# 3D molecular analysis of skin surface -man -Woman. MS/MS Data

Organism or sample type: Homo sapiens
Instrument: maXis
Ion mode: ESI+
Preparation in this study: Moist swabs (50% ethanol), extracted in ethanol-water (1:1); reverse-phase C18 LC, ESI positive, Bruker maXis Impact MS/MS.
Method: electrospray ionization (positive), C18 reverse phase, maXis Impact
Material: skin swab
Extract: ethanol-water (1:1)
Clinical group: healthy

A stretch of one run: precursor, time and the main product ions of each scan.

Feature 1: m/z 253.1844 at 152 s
mz[195.0963]=100
mz[251.1253]=80
mz[235.1359]=55
mz[233.9847]=53
mz[87.9412]=52
mz[189.0728]=51
mz[237.2218]=51
mz[117.1047]=50
mz[227.1435]=47
mz[99.9879]=46
mz[201.1187]=45
mz[164.0646]=44
mz[188.9825]=44
mz[233.1787]=44

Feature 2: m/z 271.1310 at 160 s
mz[211.0914]=100
mz[139.0743]=69
mz[269.1653]=68
mz[239.0805]=66
mz[176.1158]=62
mz[219.1323]=62
mz[95.0535]=61
mz[269.1266]=61
mz[198.1239]=59
mz[229.0098]=59
mz[253.1216]=57
mz[235.1611]=55
mz[141.8542]=54
mz[112.0353]=53

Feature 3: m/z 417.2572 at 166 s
mz[258.1086]=100
mz[160.1349]=78
mz[399.2249]=66
mz[240.0999]=64
mz[400.2162]=40
mz[259.0979]=32
mz[355.2224]=31
mz[213.1349]=31
mz[304.1063]=29
mz[102.0536]=29
mz[195.1131]=28
mz[320.0956]=28
mz[336.0883]=28
mz[396.1642]=27

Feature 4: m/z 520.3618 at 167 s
mz[503.3078]=100
mz[219.1028]=55
mz[504.3098]=17
mz[505.2952]=15
mz[265.1632]=13
mz[177.1128]=13
mz[480.8359]=13
mz[133.0856]=12
mz[485.9946]=12
mz[514.2823]=12
mz[411.2054]=12
mz[486.0560]=12
mz[187.0831]=11
mz[315.1831]=11

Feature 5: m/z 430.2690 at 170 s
mz[216.1213]=100
mz[159.0674]=41
mz[115.0421]=27
mz[99.0457]=25
mz[415.2630]=20
mz[136.0704]=19
mz[242.7811]=19
mz[75.9010]=18
mz[180.9445]=18
mz[283.1820]=18
mz[358.1952]=18
mz[142.1079]=17
mz[163.0771]=17
mz[411.2034]=17

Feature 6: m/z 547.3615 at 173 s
mz[133.0841]=100
mz[177.1123]=99
mz[221.1375]=72
mz[545.2046]=60
mz[131.0718]=51
mz[459.2710]=42
mz[309.1986]=41
mz[328.1417]=38
mz[503.3255]=34
mz[415.2549]=29
mz[442.3970]=29
mz[222.1534]=29
mz[325.1174]=29
mz[426.7039]=28

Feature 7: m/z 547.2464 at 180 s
mz[181.0519]=100
mz[544.2186]=85
mz[491.4724]=72
mz[267.1541]=68
mz[545.2312]=67
mz[469.2468]=63
mz[322.0997]=61
mz[109.0871]=60
mz[120.0301]=60
mz[492.2424]=60
mz[468.1525]=59
mz[485.9336]=57
mz[516.1323]=57
mz[544.5158]=57

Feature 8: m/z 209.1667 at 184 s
mz[191.0687]=100
mz[119.0899]=64
mz[177.0556]=56
mz[149.0612]=41
mz[131.0490]=37
mz[171.0737]=32
mz[182.0974]=32
mz[107.0554]=32
mz[137.0979]=32
mz[153.0602]=32
mz[83.1051]=31
mz[148.0497]=31
mz[161.0250]=31
mz[163.0744]=31

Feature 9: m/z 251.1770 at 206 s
mz[173.0603]=100
mz[249.1086]=68
mz[244.1131]=54
mz[194.0192]=50
mz[198.0902]=50
mz[248.2095]=50
mz[222.1059]=49
mz[93.0771]=48
mz[165.0193]=47
mz[211.1203]=46
mz[219.0615]=45
mz[139.0570]=44
mz[185.0472]=44
mz[199.0549]=44

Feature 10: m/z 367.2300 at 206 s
mz[251.1230]=100
mz[350.2064]=47
mz[169.0728]=45
mz[187.0096]=40
mz[195.1435]=38
mz[251.1781]=38
mz[276.0739]=38
mz[336.0953]=37
mz[139.0734]=36
mz[167.0708]=36
mz[233.1239]=36
mz[209.1154]=35
mz[123.0377]=34
mz[136.1112]=34

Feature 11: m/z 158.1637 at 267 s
mz[156.0733]=100
mz[141.9629]=98
mz[102.0892]=95
mz[142.0909]=71
mz[93.0654]=59

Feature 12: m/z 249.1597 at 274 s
mz[217.1138]=100
mz[229.1842]=89
mz[238.1149]=89
mz[138.9700]=76
mz[193.0970]=76
mz[187.1495]=74
mz[161.0248]=73
mz[106.0774]=66
mz[229.2083]=65
mz[229.0125]=61
mz[247.1296]=58
mz[213.0385]=55
mz[172.0406]=53
mz[218.1168]=52

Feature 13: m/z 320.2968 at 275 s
mz[302.2698]=100
mz[303.2678]=52
mz[284.2766]=40
mz[176.0683]=39
mz[290.1533]=37
mz[217.1219]=36
mz[246.1009]=35
mz[295.1099]=34
mz[296.1193]=34
mz[157.0199]=32
mz[109.0641]=31
mz[211.1232]=30
mz[149.0272]=29
mz[266.2465]=29

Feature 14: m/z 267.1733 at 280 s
mz[145.1057]=100
mz[200.1328]=100
mz[164.0545]=93
mz[237.1518]=93
mz[163.0213]=91
mz[143.0847]=87
mz[249.1796]=84
mz[123.0798]=82
mz[251.2004]=75
mz[265.1777]=75
mz[213.1291]=67
mz[175.1481]=58
mz[161.1237]=53
mz[247.1199]=31

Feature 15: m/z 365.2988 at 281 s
mz[262.2165]=100
mz[307.2765]=78
mz[126.0541]=43
mz[240.2336]=42
mz[196.0677]=39
mz[238.0049]=34
mz[203.8881]=30
mz[196.1123]=29
mz[227.1316]=29
mz[137.0626]=29
mz[300.1122]=26
mz[211.0685]=25
mz[251.0774]=25
mz[131.0947]=24

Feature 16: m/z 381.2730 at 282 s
mz[379.2019]=100
mz[109.0684]=77
mz[335.6799]=73
mz[123.0489]=71
mz[230.1528]=71
mz[106.0735]=69
mz[171.1033]=65
mz[229.1335]=64
mz[307.0957]=64
mz[343.2145]=64
mz[286.0730]=58
mz[143.1085]=56
mz[204.1777]=56
mz[246.1417]=55

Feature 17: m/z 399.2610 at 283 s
mz[211.1317]=100
mz[379.2492]=75
mz[293.1851]=57
mz[313.1938]=56
mz[291.2018]=53
mz[244.1506]=52
mz[389.1920]=52
mz[343.2255]=50
mz[134.1104]=48
mz[99.0489]=47
mz[281.1764]=47
mz[294.1468]=47
mz[311.2281]=47
mz[335.0821]=47

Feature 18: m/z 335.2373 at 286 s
mz[277.2159]=100
mz[333.2796]=92
mz[318.0727]=88
mz[192.2302]=86
mz[322.8857]=86
mz[250.2234]=85
mz[319.2201]=83
mz[183.0763]=80
mz[237.1306]=80
mz[289.1237]=80
mz[312.6591]=80
mz[245.0829]=78
mz[219.1765]=76
mz[317.2180]=76

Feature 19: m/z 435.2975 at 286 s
mz[433.2543]=100
mz[245.0780]=55
mz[417.2200]=40
mz[245.1465]=38
mz[133.0569]=37
mz[124.0796]=35
mz[305.1769]=35
mz[125.0948]=33
mz[165.1293]=33
mz[243.0261]=33
mz[402.1717]=33
mz[399.2675]=33
mz[126.9221]=31
mz[382.9083]=31

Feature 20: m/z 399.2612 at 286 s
mz[379.2444]=100
mz[349.2501]=75
mz[363.2183]=74
mz[390.2644]=68
mz[354.1611]=67
mz[361.2450]=67
mz[111.1188]=66
mz[251.1561]=66
mz[381.2018]=66
mz[104.0804]=64
mz[197.1307]=62
mz[366.7084]=62
mz[133.9513]=61
mz[170.0836]=58

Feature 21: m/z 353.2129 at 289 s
mz[351.2166]=100
mz[310.1513]=71
mz[351.1692]=69
mz[260.1224]=63
mz[237.0113]=57
mz[144.1102]=56
mz[123.1637]=53
mz[293.1613]=52
mz[200.0728]=49
mz[351.2876]=48
mz[319.1955]=47
mz[171.1026]=45
mz[189.0865]=45
mz[331.3116]=45

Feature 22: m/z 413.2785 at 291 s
mz[411.2747]=100
mz[411.2074]=82
mz[125.0993]=79
mz[268.1529]=75
mz[365.1591]=66
mz[313.1726]=62
mz[107.0843]=59
mz[337.2092]=59
mz[161.0706]=58
mz[270.1805]=58
mz[354.0867]=58
mz[377.2054]=58
mz[167.1120]=57
mz[398.1193]=54

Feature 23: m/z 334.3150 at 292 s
mz[316.2831]=100
mz[317.2904]=34
mz[298.2711]=23
mz[91.0588]=13
mz[205.0946]=13
mz[316.2452]=12
mz[127.0522]=11
mz[277.1829]=11
mz[297.6727]=11
mz[330.9456]=11
mz[213.8821]=10
mz[245.1715]=9
mz[261.2179]=9
mz[325.1282]=9

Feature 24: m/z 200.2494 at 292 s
mz[179.1048]=100
mz[182.9686]=95
mz[187.0777]=82
mz[130.0100]=80
mz[152.1040]=75
mz[147.0756]=62
mz[155.1057]=61
mz[181.0008]=56

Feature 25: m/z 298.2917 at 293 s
mz[280.2632]=100
mz[281.2645]=25
mz[257.2448]=16
mz[129.0700]=13
mz[123.1129]=13
mz[250.2569]=13
mz[282.2665]=12
mz[268.2684]=10
mz[247.1229]=10
mz[294.1229]=10
mz[243.0293]=10
mz[251.2539]=9
mz[122.1058]=9
mz[283.1788]=9

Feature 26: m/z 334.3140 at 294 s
mz[245.0033]=100
mz[277.1763]=90
mz[220.0525]=66
mz[316.2849]=66
mz[89.1021]=64
mz[109.0995]=63
mz[239.1298]=63
mz[159.0915]=62
mz[289.1517]=60
mz[132.1014]=58
mz[319.1917]=55
mz[137.0928]=53
mz[291.2629]=53
mz[139.0500]=52

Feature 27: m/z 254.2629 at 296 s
mz[224.2335]=100
mz[236.2382]=71
mz[230.2612]=67
mz[175.8755]=60
mz[223.1242]=50
mz[209.1269]=49
mz[163.0736]=43
mz[225.2338]=41
mz[107.0533]=40
mz[207.0284]=39
mz[234.1519]=39
mz[132.1013]=38
mz[202.0931]=34
mz[210.1094]=33

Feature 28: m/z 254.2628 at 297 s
mz[236.2395]=100
mz[244.0135]=75
mz[127.9464]=72
mz[135.1146]=63
mz[225.2365]=59
mz[200.2386]=56
mz[149.9859]=54
mz[143.0869]=53
mz[153.9428]=53
mz[192.0753]=53
mz[227.0774]=52
mz[237.2346]=52
mz[99.0567]=51
mz[102.8557]=51

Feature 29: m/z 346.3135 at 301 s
mz[344.2849]=100
mz[227.1993]=68
mz[241.2344]=47
mz[303.1847]=39
mz[174.9873]=36
mz[145.1056]=35
mz[269.0856]=35
mz[285.2117]=35
mz[153.0898]=32
mz[300.1568]=28
mz[330.1965]=28
mz[344.3691]=27
mz[291.1304]=27
mz[228.2064]=26

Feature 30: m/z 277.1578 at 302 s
mz[137.1324]=100
mz[95.0866]=93
mz[193.1305]=91
mz[151.1092]=90
mz[233.1149]=88
mz[258.1969]=88
mz[181.1213]=86
mz[183.1167]=86
mz[257.1938]=86
mz[213.0070]=83
mz[206.0962]=74
mz[261.1826]=74
mz[273.7412]=74
mz[140.0821]=60

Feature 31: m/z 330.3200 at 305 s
mz[294.2803]=100
mz[295.2839]=53
mz[264.2687]=23
mz[312.2818]=22
mz[292.2664]=22
mz[225.1086]=20
mz[251.2110]=19
mz[262.2482]=19
mz[287.9507]=18
mz[157.0836]=17
mz[223.1363]=17
mz[231.1077]=17
mz[292.1160]=17
mz[249.8144]=16

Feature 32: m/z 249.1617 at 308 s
mz[199.1138]=100
mz[227.0893]=88
mz[155.1427]=78
mz[247.1790]=77
mz[133.0797]=68
mz[233.2331]=65
mz[247.2072]=63
mz[126.1050]=58
mz[243.1656]=51
mz[247.1289]=51
mz[247.0351]=40
mz[93.0809]=31
mz[177.0519]=23

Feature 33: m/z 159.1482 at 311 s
mz[117.0895]=100
mz[113.0697]=97
mz[146.0803]=97
mz[131.1059]=93
mz[139.0522]=80
mz[100.0794]=78
mz[139.1062]=76
mz[103.0708]=73
mz[115.0548]=46
mz[104.0783]=39
mz[147.9698]=17

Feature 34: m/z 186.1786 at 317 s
mz[163.9447]=100
mz[108.0915]=96
mz[159.1089]=93
mz[165.0498]=93
mz[171.1023]=91
mz[109.8802]=82
mz[169.0623]=82
mz[177.0333]=77
mz[184.1034]=77
mz[178.0728]=75
mz[147.0030]=74
mz[128.9839]=72
mz[170.0548]=63
mz[147.1019]=51

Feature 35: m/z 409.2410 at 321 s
mz[407.2383]=100
mz[203.1781]=55
mz[371.2917]=53
mz[183.1489]=52
mz[314.1592]=52
mz[321.1000]=50
mz[269.1932]=48
mz[341.1856]=47
mz[379.2137]=47
mz[339.2658]=46
mz[231.1862]=45
mz[139.1133]=44
mz[265.1370]=44
mz[224.0378]=43

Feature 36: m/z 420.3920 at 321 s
mz[363.1498]=100
mz[396.7542]=81
mz[370.8163]=79
mz[387.1293]=76
mz[301.1884]=75
mz[257.1170]=74
mz[401.2542]=74
mz[373.2268]=71
mz[376.1776]=71
mz[396.2350]=71
mz[385.2661]=69
mz[128.1119]=68
mz[272.7542]=68
mz[241.1465]=64

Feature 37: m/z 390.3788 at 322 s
mz[284.2852]=100
mz[163.1533]=88
mz[285.2957]=87
mz[183.1436]=81
mz[370.2317]=78
mz[112.0816]=76
mz[355.2853]=76
mz[196.8960]=75
mz[370.2802]=75
mz[98.1044]=74
mz[177.1261]=74
mz[212.9721]=74
mz[381.7137]=74
mz[388.3434]=72

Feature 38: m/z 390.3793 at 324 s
mz[284.2907]=100
mz[375.7806]=80
mz[345.1860]=77
mz[149.9714]=72
mz[303.1086]=71
mz[373.2265]=68
mz[297.1443]=64
mz[147.1118]=63
mz[174.0699]=63
mz[229.0823]=63
mz[254.1359]=63
mz[388.1994]=63
mz[146.1143]=61
mz[174.0200]=61

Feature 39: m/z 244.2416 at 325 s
mz[242.2806]=100
mz[225.1791]=60
mz[162.1253]=59
mz[227.2001]=59
mz[192.0973]=52
mz[227.2242]=46
mz[186.1070]=43
mz[193.1773]=42
mz[99.0824]=38
mz[183.1674]=37
mz[98.0708]=36
mz[238.0015]=35
mz[117.0701]=34
mz[125.0969]=33

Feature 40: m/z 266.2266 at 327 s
mz[164.0747]=100
mz[189.1601]=78
mz[205.0830]=78
mz[235.9245]=72
mz[165.0882]=69
mz[194.0468]=63
mz[238.1581]=61
mz[223.0945]=60
mz[251.2127]=60
mz[180.0701]=56
mz[195.0600]=54
mz[249.1478]=51
mz[208.1811]=49
mz[123.0465]=44

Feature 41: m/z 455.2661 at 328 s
mz[360.2699]=100
mz[401.2305]=84
mz[127.0388]=80
mz[299.2061]=80
mz[203.0733]=77
mz[310.0391]=77
mz[357.2544]=77
mz[416.3304]=77
mz[111.0831]=75
mz[238.1215]=75
mz[438.4171]=75
mz[141.0519]=73
mz[171.1051]=72
mz[277.1796]=72

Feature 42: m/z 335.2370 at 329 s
mz[333.2078]=100
mz[319.1846]=81
mz[250.1102]=76
mz[276.1964]=76
mz[244.1223]=75
mz[135.0870]=73
mz[251.1972]=72
mz[333.3176]=69
mz[315.1479]=68
mz[105.0716]=67
mz[238.0601]=67
mz[195.1102]=61
mz[251.1656]=59
mz[89.0702]=56

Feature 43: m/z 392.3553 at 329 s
mz[245.1217]=100
mz[390.3544]=92
mz[328.3297]=78
mz[167.0374]=75
mz[336.6503]=72
mz[344.2954]=72
mz[165.0450]=68
mz[177.1553]=68
mz[317.2074]=68
mz[157.0948]=67
mz[184.0794]=64
mz[250.1196]=64
mz[320.0278]=64
mz[204.0841]=63

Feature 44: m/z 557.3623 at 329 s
mz[550.4338]=100
mz[541.3329]=97
mz[263.8103]=94
mz[536.8065]=92
mz[382.1884]=90
mz[553.0010]=89
mz[233.0815]=87
mz[180.9874]=85
mz[426.6547]=80
mz[509.2869]=79
mz[515.2685]=79
mz[554.5033]=76
mz[111.0810]=75
mz[137.0276]=75

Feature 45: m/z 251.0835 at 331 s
mz[95.0904]=100
mz[160.1298]=98
mz[231.1802]=93
mz[123.0841]=91
mz[207.0485]=84
mz[122.0442]=82
mz[220.1055]=80
mz[138.8341]=73
mz[249.1454]=73
mz[249.0694]=71
mz[151.1458]=70
mz[189.1274]=61
mz[191.1801]=61
mz[164.0849]=57

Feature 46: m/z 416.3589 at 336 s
mz[312.2892]=100
mz[414.3389]=92
mz[181.1186]=65
mz[320.1275]=58
mz[151.1141]=57
mz[290.1093]=57
mz[130.0486]=55
mz[135.0824]=55
mz[149.0078]=55
mz[209.1127]=55
mz[401.3182]=55
mz[414.2864]=55
mz[398.3139]=53
mz[89.1059]=52

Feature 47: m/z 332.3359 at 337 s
mz[242.1054]=100
mz[296.2946]=92
mz[231.2043]=82
mz[285.3225]=82
mz[227.0264]=77
mz[255.2345]=77
mz[253.2576]=74
mz[162.8305]=71
mz[109.1015]=66
mz[141.1250]=63
mz[224.0884]=60
mz[256.1287]=58
mz[281.2595]=58
mz[121.1028]=56

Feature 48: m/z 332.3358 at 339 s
mz[185.1147]=100
mz[176.9724]=87
mz[273.1387]=87
mz[297.1988]=87
mz[330.2252]=87
mz[149.0614]=84
mz[193.1082]=84
mz[244.1503]=82
mz[284.3081]=82
mz[237.2284]=80
mz[253.1657]=79
mz[330.1854]=79
mz[147.0827]=75
mz[201.0194]=75

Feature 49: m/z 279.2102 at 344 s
mz[277.1775]=100
mz[136.9343]=93
mz[179.1794]=81
mz[163.1177]=79
mz[173.0630]=74
mz[124.9980]=72
mz[184.1387]=72
mz[271.2609]=72
mz[121.1050]=71
mz[173.1311]=71
mz[149.1366]=63
mz[277.1442]=62
mz[184.0658]=59
mz[118.9228]=57

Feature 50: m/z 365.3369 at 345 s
mz[363.1562]=100
mz[327.2055]=48
mz[259.7083]=40
mz[279.2042]=36
mz[320.1523]=35
mz[341.2372]=34
mz[290.1499]=33
mz[211.1492]=32
mz[281.2924]=31
mz[363.2112]=31
mz[131.0862]=30
mz[288.1567]=30
mz[321.1893]=29
mz[325.1461]=26

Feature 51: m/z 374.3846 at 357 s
mz[372.3648]=100
mz[335.1658]=63
mz[355.3423]=56
mz[312.3279]=52
mz[356.6903]=49
mz[102.0802]=46
mz[102.0139]=46
mz[282.2765]=43
mz[340.0620]=40
mz[372.3303]=40
mz[263.2450]=39
mz[260.0710]=38
mz[185.0770]=36
mz[213.1842]=36

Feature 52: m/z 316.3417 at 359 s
mz[298.3101]=100
mz[314.2157]=55
mz[100.9913]=44
mz[299.3108]=44
mz[314.3039]=44
mz[268.3092]=39
mz[243.2061]=37
mz[149.0579]=35
mz[213.0534]=35
mz[277.1828]=35
mz[258.2511]=32
mz[175.1479]=29
mz[294.9321]=29
mz[184.1117]=28

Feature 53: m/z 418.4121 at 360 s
mz[312.3301]=100
mz[356.3544]=80
mz[264.1596]=53
mz[406.2208]=49
mz[357.3603]=45
mz[189.1987]=44
mz[320.8900]=44
mz[166.0872]=43
mz[95.0905]=43
mz[252.1412]=42
mz[312.1662]=42
mz[382.2115]=42
mz[361.1771]=41
mz[373.1273]=41

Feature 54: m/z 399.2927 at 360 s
mz[296.2953]=100
mz[357.1533]=46
mz[297.2989]=28
mz[396.9409]=24
mz[397.3216]=22
mz[282.2759]=21
mz[296.3294]=20
mz[281.2432]=19
mz[108.0916]=18
mz[227.0668]=18
mz[397.3625]=18
mz[177.1315]=17
mz[308.2917]=16
mz[384.2025]=15

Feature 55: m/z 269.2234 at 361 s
mz[160.1365]=100
mz[109.1037]=98
mz[200.1347]=92
mz[229.0792]=89
mz[98.9976]=87
mz[249.1858]=85
mz[253.2297]=85
mz[111.1167]=77
mz[256.0079]=77
mz[151.0823]=75
mz[238.1154]=75
mz[217.2012]=74
mz[223.2077]=72
mz[237.9711]=71

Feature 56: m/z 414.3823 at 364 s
mz[295.2662]=100
mz[297.2769]=62
mz[412.3281]=55
mz[412.3617]=45
mz[381.7367]=41
mz[395.1581]=41
mz[147.1695]=36
mz[289.1505]=35
mz[343.2139]=34
mz[209.0527]=34
mz[364.1439]=34
mz[381.3052]=34
mz[270.2717]=32
mz[375.2324]=32

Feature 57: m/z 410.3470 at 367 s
mz[151.0896]=100
mz[329.2029]=93
mz[281.1776]=91
mz[135.1124]=89
mz[246.1321]=89
mz[357.3182]=87
mz[371.1653]=87
mz[394.0042]=87
mz[394.2412]=87
mz[296.2837]=80
mz[383.2472]=80
mz[133.0775]=78
mz[338.2917]=78
mz[308.2928]=76

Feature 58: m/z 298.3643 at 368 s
mz[191.1747]=100
mz[217.0897]=88
mz[141.1299]=75
mz[111.1209]=74
mz[131.0855]=70
mz[240.9984]=67
mz[125.0926]=62
mz[210.1875]=62
mz[282.3154]=62
mz[283.2558]=62
mz[282.2853]=60
mz[97.1037]=58
mz[157.0673]=58
mz[116.0411]=56

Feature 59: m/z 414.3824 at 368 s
mz[295.2630]=100
mz[412.3273]=68
mz[310.3089]=56
mz[410.7497]=38
mz[94.8693]=36
mz[396.3265]=35
mz[297.2677]=35
mz[392.1775]=35
mz[326.3099]=33
mz[344.1662]=32
mz[265.0206]=32
mz[131.0832]=31
mz[319.2060]=29
mz[143.0751]=28

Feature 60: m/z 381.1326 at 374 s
mz[362.1991]=100
mz[363.2035]=84
mz[221.1611]=82
mz[364.3042]=81
mz[349.1909]=74
mz[379.2378]=66
mz[141.0898]=65
mz[341.2125]=65
mz[347.2635]=63
mz[343.2256]=61
mz[201.0818]=60
mz[207.1376]=60
mz[344.2255]=58
mz[289.1240]=55

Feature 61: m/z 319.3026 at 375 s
mz[317.2055]=100
mz[151.1011]=32
mz[133.0872]=31
mz[152.0967]=21
mz[317.3243]=20
mz[123.0885]=18
mz[285.2555]=18
mz[169.1945]=16
mz[256.1289]=16
mz[151.0749]=15
mz[151.1361]=15
mz[290.2856]=13
mz[250.1920]=12
mz[163.0593]=11

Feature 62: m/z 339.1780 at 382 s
mz[214.9166]=100
mz[229.1967]=74
mz[159.0488]=70
mz[253.2483]=68
mz[265.2604]=68
mz[127.9848]=65
mz[142.9403]=62
mz[163.0720]=62
mz[180.0836]=61
mz[175.9993]=56
mz[257.2448]=56
mz[139.8279]=53
mz[324.3359]=53
mz[337.1032]=53

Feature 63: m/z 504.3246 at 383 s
mz[283.2595]=100
mz[102.0910]=37
mz[501.3061]=30
mz[243.1721]=30
mz[284.2723]=29
mz[502.3098]=29
mz[502.4470]=26
mz[401.7610]=25
mz[136.9298]=25
mz[133.0951]=24
mz[501.3127]=24
mz[124.0842]=23
mz[228.0684]=23
mz[465.2977]=23

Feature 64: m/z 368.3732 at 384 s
mz[327.2019]=100
mz[173.0762]=77
mz[198.1324]=59
mz[330.8263]=59
mz[131.0868]=58
mz[217.1602]=54
mz[300.1467]=53
mz[349.1945]=50
mz[177.9377]=49
mz[283.2693]=49
mz[133.0868]=48
mz[325.3294]=47
mz[303.2022]=45
mz[223.1037]=44

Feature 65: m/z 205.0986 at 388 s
mz[149.0205]=100
mz[183.1006]=45
mz[117.9201]=43
mz[182.1056]=35
mz[193.9722]=34
mz[189.1221]=32
mz[203.0450]=30
mz[162.0875]=27
mz[194.1330]=15

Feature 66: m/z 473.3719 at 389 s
mz[471.7654]=100
mz[447.2579]=97
mz[145.0986]=79
mz[470.9236]=79
mz[456.3641]=77
mz[222.0410]=76
mz[346.2001]=75
mz[471.2915]=72
mz[107.0473]=70
mz[466.7887]=70
mz[390.1902]=68
mz[451.2440]=68
mz[203.1302]=66
mz[219.1738]=66

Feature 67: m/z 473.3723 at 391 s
mz[177.1115]=100
mz[84.9219]=98
mz[470.2862]=90
mz[298.1743]=87
mz[199.0972]=83
mz[273.1161]=83
mz[441.3597]=83
mz[213.1668]=82
mz[365.1706]=82
mz[273.9817]=80
mz[433.3068]=80
mz[199.1281]=77
mz[111.1167]=75
mz[389.2666]=75

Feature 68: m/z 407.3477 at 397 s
mz[246.2038]=100
mz[358.7338]=100
mz[360.2166]=95
mz[278.1542]=89
mz[405.2678]=82
mz[229.0549]=79
mz[307.1755]=79
mz[274.1692]=77
mz[358.2364]=77
mz[362.1985]=77
mz[247.1070]=76
mz[134.0918]=71
mz[295.1610]=71
mz[238.2257]=68

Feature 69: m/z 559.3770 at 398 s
mz[556.3488]=100
mz[557.3496]=65
mz[556.8502]=48
mz[539.3540]=41
mz[409.4072]=41
mz[369.2352]=37
mz[311.1888]=36
mz[486.3143]=36
mz[512.3337]=36
mz[427.2724]=36
mz[557.3107]=35
mz[523.2442]=34
mz[155.0981]=33
mz[177.1134]=32

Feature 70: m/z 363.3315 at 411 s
mz[133.0858]=100
mz[195.1199]=75
mz[281.2453]=47
mz[177.1118]=42
mz[352.7354]=37
mz[134.0870]=36
mz[238.1056]=31
mz[302.6784]=30
mz[357.2611]=30
mz[196.1324]=29
mz[202.1664]=29
mz[265.2177]=28
mz[323.1784]=28
mz[119.0856]=28

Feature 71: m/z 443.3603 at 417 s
mz[188.0971]=100
mz[416.3953]=97
mz[261.3080]=93
mz[179.0889]=88
mz[341.2594]=88
mz[166.0845]=85
mz[326.3098]=85
mz[215.1471]=82
mz[274.1464]=82
mz[295.2262]=82
mz[441.3930]=82
mz[148.1370]=80
mz[204.0869]=80
mz[224.0141]=80

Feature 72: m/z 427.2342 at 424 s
mz[324.3268]=100
mz[144.0813]=77
mz[396.2113]=77
mz[206.2475]=68
mz[261.1566]=68
mz[390.2681]=67
mz[145.0959]=65
mz[296.8422]=65
mz[409.3540]=63
mz[211.2012]=62
mz[188.1295]=61
mz[220.9003]=60
mz[142.9394]=56
mz[311.2883]=56

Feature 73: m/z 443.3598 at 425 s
mz[311.2959]=100
mz[352.3028]=74
mz[377.2711]=62
mz[416.7691]=51
mz[240.9490]=43
mz[325.7826]=42
mz[399.7172]=42
mz[421.1929]=42
mz[440.2608]=42
mz[383.3253]=41
mz[330.1533]=40
mz[311.3756]=39
mz[404.3499]=39
mz[312.3391]=38

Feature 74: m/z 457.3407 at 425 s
mz[455.3220]=100
mz[233.0906]=74
mz[111.1209]=72
mz[338.7532]=64
mz[353.6638]=63
mz[314.6853]=56
mz[293.2328]=55
mz[437.2553]=55
mz[454.1992]=55
mz[161.0920]=54
mz[319.1847]=52
mz[418.5057]=52
mz[455.3832]=51
mz[283.2666]=49

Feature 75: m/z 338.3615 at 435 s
mz[226.2190]=100
mz[303.3086]=83
mz[336.2850]=79
mz[135.1355]=70
mz[304.3115]=69
mz[321.3124]=64
mz[247.2448]=58
mz[156.1358]=52
mz[109.0973]=51
mz[289.1946]=51
mz[103.0536]=50
mz[131.0877]=48
mz[123.1216]=45
mz[126.1252]=45

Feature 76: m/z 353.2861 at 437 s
mz[338.3404]=100
mz[351.1816]=35
mz[321.3110]=30
mz[156.1457]=24
mz[242.2076]=22
mz[303.3057]=22
mz[147.0489]=22
mz[212.1972]=21
mz[263.2523]=20
mz[227.7405]=19
mz[251.2473]=19
mz[285.0435]=19
mz[186.1261]=18
mz[107.0903]=18

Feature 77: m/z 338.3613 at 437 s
mz[303.3022]=100
mz[321.3227]=100
mz[299.2195]=60
mz[97.1016]=59
mz[239.1419]=56
mz[309.8004]=54
mz[109.1014]=52
mz[171.1648]=48
mz[301.2678]=48
mz[240.2325]=47
mz[319.2162]=44
mz[251.2379]=43
mz[291.1981]=43
mz[114.0920]=41

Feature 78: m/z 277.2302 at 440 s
mz[245.1557]=100
mz[236.1477]=54
mz[275.1751]=47
mz[149.0223]=40
mz[186.1288]=40
mz[239.1635]=38
mz[187.1429]=31
mz[221.1252]=31
mz[176.9910]=23

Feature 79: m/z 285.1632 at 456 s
mz[97.0662]=100
mz[133.0015]=91
mz[137.0505]=78
mz[267.2601]=74
mz[250.9821]=72
mz[262.1219]=72
mz[135.0497]=71
mz[201.1349]=71
mz[265.1464]=71
mz[269.1667]=67
mz[137.0855]=66
mz[161.0197]=62
mz[241.2698]=57
mz[268.1588]=55

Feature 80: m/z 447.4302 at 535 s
mz[255.2690]=100
mz[197.2299]=74
mz[127.1464]=68
mz[381.3355]=56
mz[195.1221]=53
mz[313.3117]=47
mz[382.3338]=39
mz[253.2939]=37
mz[256.2785]=36
mz[257.2894]=33
mz[115.0421]=33
mz[114.1367]=32
mz[155.1824]=30
mz[445.7643]=29

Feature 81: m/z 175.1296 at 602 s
mz[159.0781]=100
mz[173.0809]=61
mz[146.0974]=26
mz[116.0722]=23
mz[146.0061]=22
mz[160.0897]=22
mz[134.0989]=22
mz[146.1143]=20
mz[160.1149]=19
mz[113.0699]=17
mz[145.9003]=17
mz[157.1073]=17

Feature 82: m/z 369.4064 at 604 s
mz[259.2400]=100
mz[275.8786]=95
mz[202.1665]=92
mz[301.2055]=75
mz[188.8235]=73
mz[112.9017]=70
mz[147.1188]=70
mz[237.0475]=70
mz[203.1779]=68
mz[214.0157]=68
mz[243.2120]=68
mz[284.8049]=67
mz[324.3323]=67
mz[244.2155]=65

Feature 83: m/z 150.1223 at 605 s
mz[148.1319]=100
mz[143.1510]=93
mz[130.0529]=61
mz[132.1034]=58

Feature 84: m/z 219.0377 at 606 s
mz[217.1043]=100
mz[216.0502]=17
mz[216.8524]=16
mz[216.2258]=11
